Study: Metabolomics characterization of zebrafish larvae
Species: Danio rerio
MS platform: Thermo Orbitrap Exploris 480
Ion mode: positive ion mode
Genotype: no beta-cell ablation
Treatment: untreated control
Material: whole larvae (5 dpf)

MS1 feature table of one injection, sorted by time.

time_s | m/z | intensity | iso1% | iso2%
62 | 202.056 | 1.6e5 | - | -
65 | 215.070 | 8.2e4 | - | -
66 | 74.071 | 7.8e4 | - | -
67 | 163.133 | 2.3e5 | - | -
67 | 708.513 | 1.1e5 | 37 | -
67 | 159.113 | 1.4e5 | 8 | -
68 | 146.064 | 1.8e5 | - | -
69 | 152.057 | 4.8e5 | 6 | -
69 | 774.601 | 2.5e5 | - | -
69 | 778.569 | 1.4e5 | - | -
69 | 822.594 | 1.3e5 | - | -
69 | 501.359 | 9.5e4 | 16 | -
69 | 794.563 | 7.8e4 | - | -
70 | 175.090 | 1.9e5 | 8 | -
70 | 820.585 | 9.9e4 | - | -
70 | 866.620 | 9.3e4 | - | -
70 | 800.617 | 8.3e4 | - | -
72 | 786.601 | 9.0e4 | - | -
72 | 852.604 | 8.4e4 | - | -
75 | 118.086 | 5.1e5 | - | -
75 | 112.051 | 1.4e5 | - | -
78 | 124.087 | 3.0e5 | - | -
78 | 101.071 | 1.2e5 | - | -
80 | 111.055 | 8.1e4 | - | -
81 | 136.062 | 6.0e5 | - | -
81 | 158.096 | 2.5e5 | - | -
82 | 118.086 | 5.4e5 | - | -
82 | 89.107 | 1.5e5 | - | -
82 | 97.040 | 1.0e5 | - | -
86 | 186.058 | 7.8e4 | - | -
87 | 85.076 | 3.5e5 | - | -
92 | 118.086 | 5.5e5 | 6 | -
92 | 268.104 | 2.6e5 | - | -
99 | 747.573 | 8.3e4 | - | -
100 | 252.109 | 1.7e5 | - | -
100 | 810.599 | 1.0e5 | 47 | -
105 | 242.981 | 2.1e5 | - | -
105 | 332.331 | 1.0e5 | - | -
106 | 302.128 | 1.1e5 | - | -
106 | 289.133 | 8.0e4 | - | -
107 | 238.026 | 2.5e5 | - | -
107 | 220.999 | 1.2e5 | - | -
107 | 668.099 | 1.0e5 | 26 | 19
108 | 663.144 | 7.8e5 | 25 | 15
108 | 448.107 | 2.3e5 | 18 | -
108 | 878.180 | 1.8e5 | 38 | 20
108 | 141.042 | 7.9e4 | - | -
108 | 491.292 | 1.0e5 | 24 | -
109 | 446.375 | 1.1e5 | - | -
110 | 428.364 | 1.2e5 | - | -
110 | 427.357 | 8.8e4 | - | -
111 | 365.037 | 4.8e5 | 17 | 6
111 | 319.284 | 3.6e5 | 17 | -
111 | 336.311 | 3.5e5 | 20 | -
111 | 153.048 | 2.9e5 | 8 | -
111 | 344.226 | 2.4e5 | 22 | -
111 | 285.081 | 1.5e5 | - | -
111 | 301.118 | 1.3e5 | - | -
111 | 480.263 | 8.8e4 | - | -
111 | 372.242 | 7.8e4 | - | -
112 | 416.268 | 6.0e5 | 20 | -
112 | 287.096 | 4.7e5 | 14 | -
112 | 318.054 | 3.2e5 | 15 | -
112 | 341.178 | 3.1e5 | 18 | -
112 | 444.299 | 2.7e5 | 21 | -
112 | 250.032 | 2.4e5 | - | -
112 | 330.210 | 2.3e5 | 21 | -
112 | 233.005 | 2.2e5 | - | -
112 | 182.081 | 1.8e5 | - | -
112 | 364.342 | 1.5e5 | 30 | -
112 | 347.316 | 1.2e5 | 25 | -
112 | 524.288 | 1.1e5 | 31 | -
112 | 323.168 | 8.6e4 | - | -
112 | 316.194 | 8.1e4 | - | -
113 | 460.294 | 5.8e5 | 23 | -
113 | 488.325 | 2.8e5 | 27 | -
113 | 380.337 | 2.3e5 | 23 | -
113 | 363.311 | 1.9e5 | 20 | -
113 | 408.368 | 1.3e5 | 26 | -
113 | 430.380 | 7.5e5 | 30 | -
113 | 504.321 | 4.1e5 | 27 | -
113 | 344.189 | 3.5e5 | 19 | -
113 | 327.163 | 3.3e5 | 14 | -
113 | 424.363 | 2.6e5 | 26 | -
113 | 294.043 | 2.4e5 | 15 | -
113 | 612.342 | 2.2e5 | 30 | -
113 | 532.352 | 1.9e5 | 29 | -
113 | 568.315 | 1.9e5 | 34 | -
113 | 548.346 | 1.7e5 | 26 | -
113 | 452.395 | 1.4e5 | 21 | -
113 | 307.039 | 1.1e5 | - | -
113 | 309.152 | 8.9e4 | - | -
114 | 511.345 | 3.5e5 | 35 | -
114 | 528.372 | 3.3e5 | 31 | 14
114 | 860.571 | 2.6e5 | 54 | -
114 | 468.390 | 2.4e5 | 31 | -
114 | 656.368 | 2.0e5 | 37 | -
114 | 576.411 | 1.5e5 | 34 | -
114 | 309.054 | 1.1e5 | - | -
114 | 458.234 | 1.1e5 | 30 | -
114 | 592.373 | 1.0e5 | 32 | -
114 | 532.384 | 9.7e4 | - | -
114 | 576.378 | 8.9e4 | - | -
115 | 453.278 | 7.0e5 | 30 | -
115 | 700.394 | 2.0e5 | 33 | -
115 | 512.416 | 1.4e5 | 28 | -
115 | 311.237 | 8.3e4 | - | -
115 | 545.400 | 8.0e4 | 42 | -
115 | 427.263 | 4.6e5 | 26 | -
115 | 420.314 | 1.8e5 | 24 | -
115 | 620.437 | 1.7e5 | 32 | -
115 | 664.462 | 1.3e5 | 38 | -
115 | 431.294 | 1.1e5 | 34 | -
115 | 496.421 | 1.0e5 | 30 | -
115 | 438.267 | 9.9e4 | 37 | -
115 | 378.267 | 9.4e4 | - | -
115 | 432.218 | 8.6e4 | - | -
116 | 429.373 | 5.7e5 | - | -
116 | 360.221 | 4.8e5 | 21 | -
116 | 362.236 | 4.6e5 | 19 | -
116 | 358.205 | 3.9e5 | 22 | -
116 | 364.252 | 3.6e5 | 19 | -
116 | 388.252 | 2.6e5 | 23 | -
116 | 384.220 | 2.6e5 | 27 | -
116 | 382.205 | 2.4e5 | 30 | -
116 | 412.252 | 2.3e5 | 22 | -
116 | 526.320 | 2.2e5 | 28 | -
116 | 390.268 | 1.9e5 | - | -
116 | 380.189 | 1.7e5 | 19 | -
116 | 744.420 | 1.5e5 | 44 | -
116 | 812.571 | 1.3e5 | 52 | -
116 | 524.306 | 1.2e5 | 44 | -
116 | 386.236 | 1.1e5 | - | -
116 | 434.293 | 1.1e5 | - | -
116 | 337.143 | 1.0e5 | - | -
116 | 396.184 | 9.8e4 | - | -
116 | 788.447 | 9.7e4 | 39 | -
117 | 348.220 | 4.3e5 | 20 | -
117 | 350.236 | 3.1e5 | 19 | -
117 | 199.180 | 3.0e5 | - | -
117 | 420.278 | 1.3e5 | - | -
117 | 346.205 | 6.6e5 | 20 | 4
117 | 336.220 | 6.0e5 | 17 | -
117 | 394.168 | 1.6e5 | 27 | -
117 | 373.215 | 1.1e5 | 24 | -
117 | 378.172 | 8.4e4 | - | -
117 | 231.174 | 7.9e4 | - | -
117 | 491.293 | 7.7e4 | 48 | -
118 | 224.092 | 2.0e5 | - | -
118 | 451.314 | 1.2e5 | 59 | -
118 | 368.153 | 1.2e5 | - | -
118 | 418.299 | 9.3e4 | - | -
118 | 436.309 | 7.9e4 | - | -
119 | 322.205 | 6.7e5 | 15 | 5
119 | 392.247 | 1.9e5 | 21 | -
119 | 849.505 | 1.6e5 | 53 | 25
119 | 342.137 | 1.1e5 | - | -
119 | 330.173 | 6.8e5 | 18 | 4
119 | 814.587 | 2.9e5 | 48 | -
119 | 434.236 | 2.4e5 | 33 | -
119 | 318.173 | 2.3e5 | 15 | -
119 | 867.517 | 2.1e5 | 59 | 25
119 | 460.237 | 1.5e5 | 24 | -
119 | 473.327 | 1.2e5 | 46 | -
119 | 454.262 | 1.1e5 | - | -
119 | 348.111 | 1.1e5 | - | -
119 | 271.119 | 8.7e4 | - | -
120 | 306.173 | 6.5e5 | 14 | 6
120 | 456.242 | 4.3e5 | 27 | -
120 | 788.573 | 4.2e5 | 48 | 16
120 | 351.076 | 3.0e5 | 14 | -
120 | 492.312 | 3.0e5 | 42 | -
120 | 426.231 | 2.8e5 | 24 | -
120 | 406.262 | 2.1e5 | 24 | -
120 | 328.157 | 1.8e5 | - | -
120 | 344.153 | 1.2e5 | - | -
120 | 380.116 | 1.1e5 | - | -
120 | 428.247 | 1.1e5 | - | -
120 | 788.667 | 9.8e4 | - | -
120 | 708.614 | 8.9e4 | 49 | -
120 | 363.159 | 8.8e4 | - | -
120 | 452.247 | 7.8e4 | - | -
121 | 165.091 | 3.5e5 | 10 | -
121 | 408.220 | 3.0e5 | 27 | -
121 | 378.231 | 3.0e5 | 18 | -
121 | 292.158 | 2.7e5 | 15 | -
121 | 304.158 | 2.4e5 | 15 | -
121 | 454.226 | 2.3e5 | 37 | -
121 | 454.389 | 2.2e5 | 33 | -
121 | 401.342 | 2.0e5 | 28 | -
121 | 400.215 | 1.5e5 | - | -
121 | 358.186 | 1.4e5 | 37 | -
121 | 408.278 | 1.0e5 | - | -
121 | 532.330 | 9.6e4 | 35 | -
121 | 473.268 | 9.1e4 | - | -
121 | 788.655 | 9.1e4 | - | -
121 | 446.327 | 9.0e4 | - | -
121 | 330.137 | 8.9e4 | - | -
121 | 398.198 | 8.7e4 | - | -
121 | 404.247 | 8.6e4 | - | -
